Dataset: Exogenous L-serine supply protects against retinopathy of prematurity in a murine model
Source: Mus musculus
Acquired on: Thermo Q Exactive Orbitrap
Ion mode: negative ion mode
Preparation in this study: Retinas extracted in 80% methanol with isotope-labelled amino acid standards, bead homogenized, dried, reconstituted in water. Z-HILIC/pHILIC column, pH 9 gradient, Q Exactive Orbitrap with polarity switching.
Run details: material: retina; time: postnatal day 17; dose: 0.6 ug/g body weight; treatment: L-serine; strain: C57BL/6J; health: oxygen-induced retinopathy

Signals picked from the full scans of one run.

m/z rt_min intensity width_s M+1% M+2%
160.8406 8.92 5.5e5 5 - -
199.8036 8.92 3.7e5 5 - -
96.9684 8.92 2.7e5 7 - -
210.9302 8.92 2.4e5 18 - -
173.0077 8.92 2.3e5 14 5 -
92.9267 8.92 1.9e5 11 - -
142.9971 8.92 1.7e5 23 5 -
232.9234 8.92 1.3e5 8 - -
95.0602 8.92 1.1e5 7 - -
226.9951 8.94 1.3e6 23 - -
228.9921 8.94 4.0e5 23 - -
136.8616 8.94 3.1e5 19 - -
199.0364 8.94 2.1e5 8 6 31
198.0030 8.97 1.8e5 8 7 -
318.0598 8.99 2.0e5 15 10 31
601.1515 9.01 2.0e5 16 - -
165.0390 9.06 4.0e5 10 5 -
163.0597 9.06 2.4e5 11 - -
150.0407 9.13 5.6e5 15 5 -
282.0830 9.15 1.7e7 15 11 1
123.9006 9.15 7.3e5 50 1 34
565.1747 9.15 5.9e5 12 20 3
283.0807 9.15 2.3e5 13 7 7
135.0284 9.21 3.0e6 14 3 1
145.0128 9.21 7.4e5 12 4 1
145.0505 9.21 1.7e5 24 - -
242.0327 9.23 1.4e5 9 - -
210.9999 9.23 1.4e5 9 6 -
91.0289 9.28 1.4e5 30 - -
172.9565 9.37 3.1e5 13 - -
154.9458 9.37 1.7e5 13 - -
165.0390 9.41 4.9e5 15 4 -
173.0077 9.50 1.5e5 21 6 -
142.9971 9.52 1.3e5 12 - -
245.0419 9.55 3.0e6 8 5 1
125.8987 9.55 2.3e5 36 - -
146.0808 9.57 1.1e5 12 6 -
247.0382 9.61 1.3e5 8 7 -
256.0484 9.65 1.2e5 25 - -
181.0274 9.68 1.2e6 12 3 3
172.9565 9.68 2.6e5 20 - -
195.0496 9.73 2.5e6 11 5 1
165.0178 9.75 5.7e6 9 8 1
121.0280 9.75 2.4e6 9 7 -
116.0702 9.82 1.7e6 13 4 -
122.0841 9.82 2.7e5 11 - -
342.8968 9.82 1.6e5 13 5 46
139.9830 9.84 4.6e6 13 2 8
202.0471 9.86 1.2e5 12 7 -
180.0651 9.89 4.4e6 12 9 -
165.0389 9.89 7.2e5 11 3 1
190.0924 9.92 8.4e5 11 - -
116.9271 9.92 1.3e5 12 - -
157.0352 9.94 6.0e5 8 3 -
116.9331 9.96 1.7e5 133 - -
174.9810 10.00 3.1e5 13 - -
218.0656 10.00 3.1e5 8 12 -
254.9804 10.00 2.7e5 8 7 5
196.0271 10.05 1.8e6 8 5 4
175.0656 10.05 2.5e5 12 7 -
124.0059 10.05 1.3e5 9 - -
71.0125 10.05 1.2e5 12 - -
175.0232 10.07 4.5e7 12 7 1
115.0022 10.07 1.4e6 10 4 -
87.0074 10.07 1.3e6 10 3 -
351.0556 10.07 8.9e5 10 11 2
359.0415 10.07 5.6e5 9 12 2
114.9349 10.07 4.0e5 215 - -
174.0156 10.07 4.0e5 12 - -
308.0974 10.07 2.7e5 9 12 -
253.0009 10.07 2.1e5 10 8 -
358.0452 10.07 1.4e5 9 - -
202.0706 10.07 1.1e5 7 - -
373.0375 10.09 1.9e5 10 18 11
196.8653 10.09 1.4e5 83 - -
173.0077 10.11 1.2e5 8 - -
128.0702 10.13 1.6e5 12 7 -
161.0441 10.15 1.3e6 8 5 1
346.0545 10.18 5.8e5 9 8 -
215.9451 10.18 3.6e5 10 4 11
204.0499 10.18 2.2e5 8 7 -
231.0609 10.22 1.1e5 6 6 -
224.0221 10.24 3.8e5 6 5 3
183.0397 10.24 1.6e5 6 9 -
116.9271 10.24 1.6e5 17 - -
247.0382 10.26 6.4e5 6 7 4
188.0550 10.28 2.0e6 8 6 1
128.0339 10.28 1.4e5 8 5 -
112.0389 10.33 1.1e6 10 4 -
190.0165 10.33 4.3e5 11 - -
115.0427 10.33 2.0e5 10 - -
172.9565 10.38 2.0e5 15 - -
154.9459 10.38 1.1e5 15 - -
195.0496 10.40 8.4e5 8 5 1
105.9345 10.40 2.7e5 89 - -
174.0804 10.45 1.4e5 4 13 -
173.9963 10.45 1.1e5 7 12 -
174.0391 10.49 3.8e7 10 7 1
130.0494 10.49 2.6e6 10 4 3
88.0390 10.49 9.3e5 10 2 -
